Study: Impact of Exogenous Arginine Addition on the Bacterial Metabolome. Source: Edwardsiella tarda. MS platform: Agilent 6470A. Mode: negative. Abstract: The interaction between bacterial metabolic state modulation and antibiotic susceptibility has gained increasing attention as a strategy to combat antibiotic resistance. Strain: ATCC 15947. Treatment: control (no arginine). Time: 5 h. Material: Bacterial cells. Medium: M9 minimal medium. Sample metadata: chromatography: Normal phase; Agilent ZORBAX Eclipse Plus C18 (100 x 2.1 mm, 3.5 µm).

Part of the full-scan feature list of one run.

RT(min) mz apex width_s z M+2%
10.27 1165.443 6.2e5 8 - -
10.27 173.925 2.0e6 16 - -
10.28 435.187 4.5e6 4 - -
10.28 561.197 1.2e6 23 - -
10.28 550.313 1.0e6 4 - -
10.28 115.943 9.0e5 8 - -
10.28 776.193 8.0e5 11 - -
10.28 113.006 7.4e5 11 - -
10.28 979.151 6.5e5 15 - -
10.28 985.557 1.3e6 16 1 -
10.28 499.282 7.3e5 4 - -
10.28 593.208 5.6e5 13 - -
10.28 657.172 5.3e5 9 - -
10.29 112.987 9.8e5 8 - -
10.29 389.290 8.3e5 3 - -
10.29 115.898 6.9e5 9 - -
10.29 267.156 6.8e5 2 - -
10.30 437.963 1.4e6 3 - -
10.30 432.565 1.4e6 4 - -
10.30 102.955 1.2e6 10 - -
10.30 433.542 1.1e6 7 - -
10.30 435.848 1.0e6 5 - -
10.30 452.240 8.5e5 7 - -
10.30 437.090 6.4e5 4 - -
10.30 498.270 4.9e5 6 - -
10.31 129.974 1.5e6 4 - -
10.31 434.657 1.2e6 4 - -
10.31 575.170 5.6e5 16 - -
10.31 367.157 3.3e6 5 1 -
10.31 313.238 2.8e6 5 1 -
10.31 725.475 1.6e6 4 1 -
10.31 573.234 1.3e6 25 - -
10.31 435.395 1.1e6 5 - -
10.31 559.288 1.0e6 10 - -
10.31 267.246 1.0e6 4 - -
10.31 503.283 1.0e6 13 - -
10.31 861.449 7.3e5 4 - -
10.31 435.376 5.4e5 2 - -
10.31 341.004 5.2e5 49 - -
10.31 397.191 5.2e5 4 - -
10.32 403.208 2.1e6 5 1 -
10.32 793.462 1.4e6 3 1 -
10.32 435.336 1.2e6 9 - -
10.32 396.159 1.1e6 5 - -
10.32 607.169 7.7e5 4 - -
10.32 675.158 7.6e5 3 - -
10.32 112.962 7.1e5 7 - -
10.33 471.194 2.4e6 4 - -
10.33 435.099 2.3e6 3 - -
10.33 539.184 1.4e6 4 - -
10.33 435.358 1.2e6 7 - -
10.33 435.136 1.2e6 8 - -
10.33 495.205 1.2e6 25 - -
10.33 557.453 6.1e5 2 - -
10.33 358.994 5.2e5 14 - -
10.34 267.154 7.8e5 5 - -
10.34 224.756 6.8e5 10 - -
10.34 436.088 2.4e6 5 - -
10.34 291.007 6.3e5 50 - -
10.35 435.072 4.1e6 3 - -
10.35 434.920 6.6e5 4 - -
10.35 435.177 2.5e6 5 - -
10.35 605.417 1.1e6 24 - -
10.35 267.309 4.8e5 4 - -
10.36 435.318 3.4e6 3 - -
10.36 558.283 2.8e6 13 - -
10.36 438.994 1.1e6 8 - -
10.36 503.032 8.4e5 7 - -
10.36 577.277 5.8e5 11 - -
10.37 506.325 2.1e6 8 1 -
10.37 503.454 6.2e5 9 - -
10.37 485.283 5.6e5 12 - -
10.37 299.258 7.3e5 4 - -
10.37 432.565 7.2e5 7 - -
10.37 435.158 6.8e5 8 - -
10.39 731.145 7.7e5 7 - -
10.39 308.997 5.3e5 55 - -
10.39 370.181 4.9e5 6 - -
10.40 713.474 3.1e6 4 1 -
10.40 595.169 1.9e6 6 - -
10.40 849.450 1.2e6 5 1 -
10.40 130.916 7.2e5 5 - -
10.40 917.436 5.8e5 6 1 -
10.40 423.093 5.1e5 3 - -
10.41 533.454 4.3e6 4 1 -
10.41 301.238 3.9e6 4 1 -
10.41 527.182 3.2e6 5 1 -
10.41 781.461 2.1e6 5 1 -
10.41 601.441 1.6e6 3 1 -
10.41 663.157 1.3e6 6 - -
10.41 669.431 1.3e6 3 1 -
10.41 409.167 7.5e5 5 - -
10.41 313.191 7.0e5 5 - -
10.41 594.394 6.4e5 3 - -
10.41 435.146 6.3e5 5 - -
10.42 737.417 8.0e5 4 - -
10.42 340.209 6.8e5 5 - -
10.42 453.179 6.1e5 7 - -
10.43 385.191 1.2e6 6 - -
10.43 113.007 8.4e5 11 - -
